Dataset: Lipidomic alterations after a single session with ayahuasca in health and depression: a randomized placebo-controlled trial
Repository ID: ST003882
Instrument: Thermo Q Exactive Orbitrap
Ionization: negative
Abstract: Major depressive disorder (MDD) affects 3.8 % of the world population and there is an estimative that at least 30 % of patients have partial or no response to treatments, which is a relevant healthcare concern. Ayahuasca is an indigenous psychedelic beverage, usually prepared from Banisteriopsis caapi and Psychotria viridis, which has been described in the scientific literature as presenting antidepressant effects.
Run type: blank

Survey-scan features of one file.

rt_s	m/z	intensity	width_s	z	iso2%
506	337.2359	3.8e5	55	-	-
506	542.3002	3.8e5	22	-	-
506	563.2346	2.4e5	7	-	-
506	485.2131	2.3e5	12	-	-
506	535.4717	1.8e5	10	-	-
506	146.9690	1.8e5	19	-	-
506	186.1135	1.7e5	17	-	-
506	299.1497	1.7e5	66	-	-
506	411.3484	1.5e5	14	-	-
506	447.3336	1.4e5	9	-	-
506	300.2626	1.3e5	12	-	-
507	141.0614	1.6e5	46	-	-
507	113.0608	1.3e5	16	-	-
507	475.2534	1.3e5	5	-	-
507	389.1824	1.2e5	7	-	-
507	227.0924	1.0e5	4	-	-
508	216.9916	3.5e5	17	-	-
508	465.0329	3.5e5	14	-	-
508	563.2747	3.2e5	14	-	-
508	537.4875	2.5e5	18	-	-
508	463.2930	2.0e5	35	-	-
508	479.3058	1.9e5	21	-	-
508	327.2539	1.7e5	12	-	-
508	330.8927	1.7e5	28	-	-
508	239.1286	1.7e5	15	-	-
508	217.1079	1.5e5	15	-	-
508	364.8889	1.1e5	7	-	-
509	495.3435	3.8e5	6	-	-
509	285.2072	1.7e5	29	-	-
509	196.9942	1.7e5	22	-	-
509	257.1393	1.5e5	12	-	-
509	224.0232	1.4e5	19	-	-
509	159.1024	1.3e5	9	-	-
509	221.9993	1.3e5	6	-	-
509	132.9233	1.2e5	14	-	-
509	478.3256	1.2e5	6	-	-
509	255.1236	9.9e4	8	-	-
509	691.3385	1.8e5	9	-	-
509	495.3175	1.5e5	27	-	-
510	141.0119	3.0e5	9	-	-
510	660.5534	2.3e5	19	-	-
510	211.1339	1.8e5	41	-	-
510	366.2702	1.5e5	11	-	-
510	621.2982	1.5e5	18	-	-
510	173.1181	1.5e5	7	-	-
510	588.3074	1.4e5	22	-	-
510	445.2074	1.1e5	6	-	-
511	548.3141	2.6e5	9	-	-
511	466.2648	2.0e5	7	-	-
511	243.1602	1.5e5	29	-	-
511	453.3942	1.0e5	5	-	-
511	161.0453	9.9e4	10	-	-
512	141.0108	3.1e5	19	-	-
512	267.2328	2.1e5	44	-	-
512	551.3425	1.9e5	11	-	-
512	291.0076	1.8e5	8	-	-
512	317.1966	1.7e5	9	-	-
512	390.2959	1.4e5	7	-	-
512	301.0776	9.8e4	7	-	-
512	465.5669	3.2e5	14	-	-
512	687.5720	2.6e5	17	-	-
512	392.9051	1.8e5	7	-	-
512	434.8603	1.8e5	7	-	-
512	418.9137	1.7e5	16	-	-
512	517.3011	1.5e5	7	-	-
512	141.0533	1.5e5	14	-	-
512	173.0454	1.5e5	6	-	-
513	521.2766	3.5e5	12	-	-
513	242.1760	3.1e5	4	-	-
513	592.3206	2.0e5	6	-	-
513	532.2862	1.9e5	10	-	-
513	282.2521	1.9e5	42	-	-
513	217.0879	1.5e5	33	-	-
513	173.0818	1.4e5	7	-	-
513	257.1030	1.4e5	24	-	-
513	389.1819	1.4e5	7	-	-
513	264.9462	1.2e5	9	-	-
514	141.0225	3.3e5	57	-	-
514	465.2533	2.5e5	7	-	-
514	187.0976	2.4e5	10	-	-
514	227.1653	1.6e5	35	-	-
514	331.1764	1.4e5	8	-	-
514	485.2136	1.2e5	4	-	-
514	259.1551	1.2e5	9	-	-
514	446.2604	2.1e5	24	-	-
514	393.2671	1.8e5	14	-	-
514	517.2796	1.5e5	15	-	-
514	371.1700	1.2e5	6	-	-
515	391.3056	3.2e5	37	-	-
515	298.1565	2.2e5	14	-	-
515	199.1339	1.9e5	27	-	-
515	336.9098	1.7e5	12	-	-
515	315.9270	1.5e5	8	-	-
515	496.3405	1.5e5	13	-	-
515	319.0336	1.4e5	28	-	-
515	405.2133	1.3e5	5	-	-
516	484.3126	2.3e5	20	-	-
516	840.5764	1.9e5	38	-	-
516	174.9924	1.8e5	16	-	-
516	625.2871	1.8e5	12	-	-
516	396.9835	1.6e5	14	-	-
516	183.0329	1.5e5	35	-	-
516	298.2468	1.4e5	10	-	-
517	515.2811	2.9e5	19	-	-
517	285.2708	2.6e5	20	-	-
517	241.1445	2.1e5	9	-	-
517	509.3339	2.1e5	20	-	-
517	357.1919	2.0e5	13	-	-
517	287.0447	1.6e5	30	-	-
517	209.0043	1.6e5	12	-	-
517	168.0302	1.5e5	9	-	-
517	345.1555	1.5e5	14	-	-
517	294.8889	1.1e5	7	-	-
517	336.9643	1.9e5	15	-	-
517	593.5151	1.9e5	22	-	-
517	621.2621	1.7e5	18	-	-
517	360.0167	1.7e5	10	-	-
517	255.1242	1.2e5	3	-	-
517	403.1966	1.1e5	6	-	-
518	621.2076	1.9e5	33	-	-
518	793.5676	1.7e5	20	-	-
518	159.9787	1.6e5	39	-	-
518	160.9738	1.6e5	30	-	-
518	229.1443	1.4e5	13	-	-
518	681.3019	1.3e5	7	-	-
519	659.5497	3.8e5	26	-	-
519	855.5921	2.9e5	18	-	-
519	125.0971	1.8e5	56	-	-
519	408.2864	1.5e5	15	-	-
519	364.9853	1.4e5	7	-	-
519	378.0588	1.3e5	9	-	-
519	776.6136	1.2e5	7	-	-
519	407.1865	1.0e5	6	-	-
519	387.0256	3.6e5	10	-	-
519	162.0196	1.5e5	4	-	-
519	341.1957	1.3e5	25	-	-
520	423.3841	3.1e5	31	-	-
520	442.9797	1.5e5	9	-	-
521	547.2961	3.9e5	6	-	-
521	375.1660	1.4e5	8	-	-
522	437.0253	2.0e5	12	-	-
522	203.0294	1.7e5	36	-	-
522	116.9209	3.1e5	22	-	-
522	297.2801	2.9e5	20	-	-
522	387.3297	2.1e5	11	-	-
522	127.9965	1.4e5	11	-	-
522	301.1657	1.4e5	15	-	-
522	441.0195	1.3e5	3	-	-
523	415.2332	2.0e5	34	-	-
523	375.2028	1.8e5	4	-	-
523	239.1289	1.6e5	9	-	-
523	517.3011	1.5e5	10	-	-
523	466.5831	1.4e5	9	-	-
524	509.3579	3.7e5	19	-	-
524	565.2677	3.1e5	14	-	-
524	694.2479	2.0e5	10	-	-
524	775.6134	1.9e5	4	-	-
524	681.3024	1.9e5	4	-	-
524	359.2077	1.7e5	23	-	-
524	403.2328	1.7e5	12	-	-
524	201.0767	1.6e5	13	-	-
524	495.4419	1.5e5	16	-	-
524	101.0608	1.5e5	17	-	-
524	628.3449	1.3e5	5	-	-
525	588.3065	2.4e5	3	-	-
525	221.0665	1.9e5	22	-	-
525	471.2599	1.7e5	9	-	-
525	327.2535	1.5e5	9	-	-
525	216.9915	3.6e5	6	-	-
525	372.3037	3.6e5	4	-	-
525	641.2613	3.0e5	14	-	-
525	412.8959	2.1e5	20	-	-
525	215.1289	1.9e5	66	-	-
526	563.2756	3.5e5	28	-	-
526	715.2858	2.9e5	18	-	-
526	228.0453	2.3e5	13	-	-
526	270.2522	1.9e5	42	-	-
526	259.1187	1.7e5	17	-	-
526	217.1079	1.6e5	28	-	-
526	227.1288	1.1e5	5	-	-
527	466.3371	3.4e5	40	-	-
527	463.3282	2.3e5	53	-	-
527	259.1552	2.1e5	31	-	-
527	216.9174	2.0e5	44	-	-
527	665.3173	2.0e5	9	-	-
527	358.9455	2.0e5	14	-	-
527	243.1601	1.8e5	9	-	-
527	274.9621	1.7e5	14	-	-
527	418.9137	1.5e5	12	-	-
527	663.5299	1.1e5	4	-	-
527	269.0131	9.7e4	4	-	-
527	325.3112	4.2e5	27	-	-
527	141.0235	3.8e5	6	-	-
527	217.0139	3.8e5	36	-	-
527	417.3406	3.5e5	52	-	-
527	604.2518	3.1e5	20	-	-
527	336.9096	2.8e5	4	-	-
527	146.0247	2.2e5	22	-	-
527	466.2649	2.2e5	17	-	-
527	217.0884	1.8e5	22	-	-
